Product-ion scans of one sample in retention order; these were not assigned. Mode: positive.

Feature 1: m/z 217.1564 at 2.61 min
strong (>30%): 91.0536 119.0855 131.0847 157.0111 97.0070 145.1043 217.1571 148.0024 105.0682 117.9993
medium (5-30%): 115.0539 96.0047 157.1021 128.0616 95.0132 133.1013 147.0805 142.0800 187.1525 141.0693 141.9863 95.0480

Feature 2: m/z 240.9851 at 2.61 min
strong (>30%): 84.9579 180.9869
medium (5-30%): 162.9746 102.9715 198.9964 102.9448 142.0786 138.9501 156.0930 91.0553 135.9273 134.9764 162.9525 227.0093 90.9485
weak (<5%): 171.0049 157.1050 79.0209 105.0707 147.0788 168.9601 131.0834

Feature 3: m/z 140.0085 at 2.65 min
strong (>30%): 97.0075 99.0015 124.9649
medium (5-30%): 78.9973 80.9911 125.9745 110.0075 90.9883 105.0121 122.9859 108.9983 89.9869 110.9846 101.0020 118.9961 119.0141 109.9798 76.9621 107.9107 79.0226 108.0546 127.9902

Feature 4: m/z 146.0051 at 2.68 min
strong (>30%): 95.0092 90.9482
medium (5-30%): 86.9912 108.9607 116.9083 135.9213 71.9269 116.0048 72.9354 104.0131 84.0470 125.0118 86.0016 74.0119 91.9438 77.9874 117.0027 96.0003 102.9455 136.9150 100.9084 123.9767

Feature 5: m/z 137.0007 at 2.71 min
strong (>30%): 95.9998 86.9923 95.0085 104.0145 77.9868
medium (5-30%): 86.0021 116.0053 125.0107 116.9952 97.0049 96.9795
weak (<5%): 87.9308 101.0738 87.1193 78.9974 86.9330 105.0109 82.0392 126.0085 82.0865 102.9547 74.9758

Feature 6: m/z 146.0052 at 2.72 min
strong (>30%): 104.0137 134.9191 90.9470 95.0080 95.9972 116.9080 116.0107 70.9584 88.9697 136.9171 100.9423
medium (5-30%): 89.9656 119.9271 86.9948 105.8983 107.0189 87.9044 117.9637 117.9121 87.9828 124.9890 94.9917

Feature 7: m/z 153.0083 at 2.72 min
strong (>30%): 97.0066 78.9963 88.9933 101.0128
medium (5-30%): 140.9777 141.0176 123.0082 90.9791 104.9962 110.0178 108.9888 74.9312 104.9793 106.9692 77.0208 72.9375 126.0059 94.9768 107.9967 118.0169 125.9569 116.9622

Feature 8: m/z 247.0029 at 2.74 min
strong (>30%): 159.0066 143.0119 186.9274 171.9039 187.0012 168.9902
medium (5-30%): 153.8925 90.9038 125.0009 189.9159 143.9820 168.9171 108.9133 140.9940 204.9382 171.9766 170.9101 160.0123 126.9240
weak (<5%): 157.0108 141.0165 78.9988

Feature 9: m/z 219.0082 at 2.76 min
strong (>30%): 159.0058 143.9813
medium (5-30%): 219.0088 140.9979 78.9949 125.9724 200.9996 143.9291 131.0822 158.9549 99.0001 120.0883 161.0115 70.0652
weak (<5%): 142.9711 125.0129 97.0047 116.0582 160.0148 145.9781 190.1647 147.0299

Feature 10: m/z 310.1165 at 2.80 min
strong (>30%): 307.0506 152.9876 265.0563 170.9548 187.1476 185.0125 133.1016 190.9612 172.9381 202.0137 74.9290 189.9666 119.0840 211.0270 134.9795 141.0204 131.0818 157.1003 166.9952
medium (5-30%): 184.0031 156.0932 247.0436

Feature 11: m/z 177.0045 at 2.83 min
strong (>30%): 95.0088 104.0134 96.0049
medium (5-30%): 86.0033 116.0054 117.0029 118.0006 87.0005 105.0120 125.0114 97.0033 126.0083 146.0074 147.0053 76.9994 77.9870 107.0000
weak (<5%): 87.9962 91.0548 108.9909 108.0019 72.9897

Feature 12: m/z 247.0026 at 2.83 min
strong (>30%): 159.0064 143.0125 187.0017 186.9277 153.8942 168.9917 171.9037
medium (5-30%): 168.9181 125.0016 143.9852 90.9034 140.9967 189.9151 125.9716 108.9110 204.9361 171.9756 177.0201
weak (<5%): 160.0139 221.9040 160.0889 135.9244

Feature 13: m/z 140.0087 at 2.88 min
strong (>30%): 99.0029 97.0058
medium (5-30%): 88.9909 117.0133 127.9519 86.9951 98.9742 110.0050 123.9725 89.0376 118.9843 96.0324 108.9911 135.0084 125.9689
weak (<5%): 78.9961 91.9527 124.9618 94.9731

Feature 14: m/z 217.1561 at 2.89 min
strong (>30%): 217.1597 119.0838 128.0620 145.1006 91.0523 105.0692 157.0125 131.0856 147.0799 139.0017 97.0059 104.0612 115.0569
medium (5-30%): 88.9933 133.0990 141.9870 133.0762 143.0850 117.0657 95.0072 109.0692 93.0657

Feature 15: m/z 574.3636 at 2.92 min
strong (>30%): 374.2552 574.3708
medium (5-30%): 475.3002 106.0499 375.2531 177.1645 207.0970 538.3514 72.0795 128.1070 187.1497 171.0777 189.0876 95.0865 188.1489 556.3608 263.0224 201.1311 386.1195 161.0969 133.1007 307.1020

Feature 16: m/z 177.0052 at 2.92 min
strong (>30%): 95.0085 104.0145 86.0023 96.0036 116.0058
medium (5-30%): 117.0029 86.9946 117.9994 125.0101 97.0052 87.9963 105.0123 147.0041 126.0092 108.9964 107.0013
weak (<5%): 77.9875 91.0523 109.9858 76.9969 108.0095 152.9895

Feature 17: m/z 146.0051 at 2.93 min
strong (>30%): 90.9462 95.0079 86.9936 134.9207 77.9876 95.9979 116.0109 125.0065 104.0122 72.9348 116.9088 88.9685
medium (5-30%): 106.9272 69.9858 98.9636 86.0022 120.0029 87.9977 118.9702 140.9512 136.9155 135.9204

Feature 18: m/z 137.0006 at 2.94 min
strong (>30%): 95.9987 95.0087 86.9920 104.0140 86.0028
medium (5-30%): 116.0066 99.0040 77.9892 125.0124 87.9959
weak (<5%): 76.9971 95.9764 72.9363 88.9911 100.9804 102.9362 106.9981 77.9543 116.9943 115.0245 79.0191 97.0069

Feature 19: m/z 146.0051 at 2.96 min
strong (>30%): 134.9198 95.0103 86.9939 104.0101
medium (5-30%): 74.0155 90.9469 112.9565 116.9124 89.9437 73.9791 77.9836 134.9777 99.9562 89.9686 135.9142 136.9284 108.9561 118.9430 85.9992 132.9425 118.9253 133.9108

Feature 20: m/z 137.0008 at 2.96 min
strong (>30%): 95.0086 95.9986 86.9922 104.0141 86.0035
medium (5-30%): 77.9870 116.0052 87.9293 75.9368
weak (<5%): 107.9891 125.0108 86.0567 102.9560 78.9765 105.0175 107.8894 90.9665 87.9903 98.0012 95.1257 101.9981 118.9457

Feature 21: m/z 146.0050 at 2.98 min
strong (>30%): 95.0105 95.9986 134.9189 135.9173 86.9927 90.9482
medium (5-30%): 108.9585 72.9365 88.9636 86.0022 77.9605 77.9908 106.9258 76.9934 127.9729 116.9085 125.0109 91.9113 126.9712 137.9260 108.9228 131.0755

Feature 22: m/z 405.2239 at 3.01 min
strong (>30%): 187.1467 105.0690 217.1600 81.0692 387.2189 172.1273 83.0468 145.1008 119.0855 169.0946
medium (5-30%): 79.0531 95.0888 91.0586 157.0976 109.0628 131.0845 159.1155 215.1466 161.1313 189.1638 147.1193 107.0848

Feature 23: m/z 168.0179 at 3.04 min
strong (>30%): 108.0168 101.9992 100.0002 109.0059 138.0185
medium (5-30%): 101.0001 111.0017 91.9853 102.9690 99.0124 78.0159 102.9986 87.0189 138.9858 110.0086 95.0082 129.0123 86.0063 90.0052 117.0235 120.9768 151.9984

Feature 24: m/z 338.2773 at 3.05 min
strong (>30%): 338.2807 226.1548
medium (5-30%): 116.0704 142.0858 166.1349 154.1313 125.1087
weak (<5%): 123.0895 119.9587 101.9483 227.1563 153.1259 97.0771 152.1174 70.0624 215.9874 137.9724 321.0832 197.1275 124.0887 217.9855 197.9751

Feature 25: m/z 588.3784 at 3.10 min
strong (>30%): 173.1292 72.0795 201.1225 203.1016 107.0858 368.2760
medium (5-30%): 302.1692 386.2949 177.1623 138.0911 233.1867 157.0151 251.2009 74.0560 570.3694 387.2921 350.2590 217.1564 486.1255 435.1864 387.1898 225.9937

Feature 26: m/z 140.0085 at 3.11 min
strong (>30%): 99.0025 97.0064 80.9927
medium (5-30%): 124.9622 110.0080 78.9977 88.9901 127.9901 131.9986 103.9809 127.9622 117.0142 109.9816 81.0200 118.0193 125.0008

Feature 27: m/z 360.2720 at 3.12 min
strong (>30%): 296.2565 105.0701 187.1475 119.0850 278.2447 252.0135 157.1048 117.0740 314.2731 188.1582 95.0859 147.0917 128.0582 134.9782 104.0321 131.0882
medium (5-30%): 145.1021 81.0667 266.2476 217.1586 133.0995 259.2107

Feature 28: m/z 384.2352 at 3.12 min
strong (>30%): 109.0629 81.0686
medium (5-30%): 79.0516 78.8833 194.1451 366.2273 272.0142 81.0159 325.0436 91.0571 203.0371 295.1700 233.0403 91.0400 246.0277 157.0270 207.0018 307.0983 340.2263 186.1323 325.1129 147.0783

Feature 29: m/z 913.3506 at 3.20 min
strong (>30%): 457.1888
medium (5-30%): 441.3765 458.1927 439.1766 141.0184 321.1488 423.3607 227.1067 359.1474 293.1526 339.1572 243.0988 223.0600 440.1800 442.3791 201.1620 421.1712 342.1463 599.3921 241.1206
weak (<5%): 223.1140 411.1803

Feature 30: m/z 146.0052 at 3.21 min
strong (>30%): 90.9480 134.9186 96.0003 72.9370 95.0087 104.0158 86.9917 124.9871
medium (5-30%): 125.0111 120.9590 136.9177 118.9130 118.9691 95.0746 119.9983 71.9565 87.9978 91.9568 88.9119 115.9788 117.9069 102.9491

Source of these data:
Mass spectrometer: Maxis II HD Bruker q-TOF
Run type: standard
Dataset: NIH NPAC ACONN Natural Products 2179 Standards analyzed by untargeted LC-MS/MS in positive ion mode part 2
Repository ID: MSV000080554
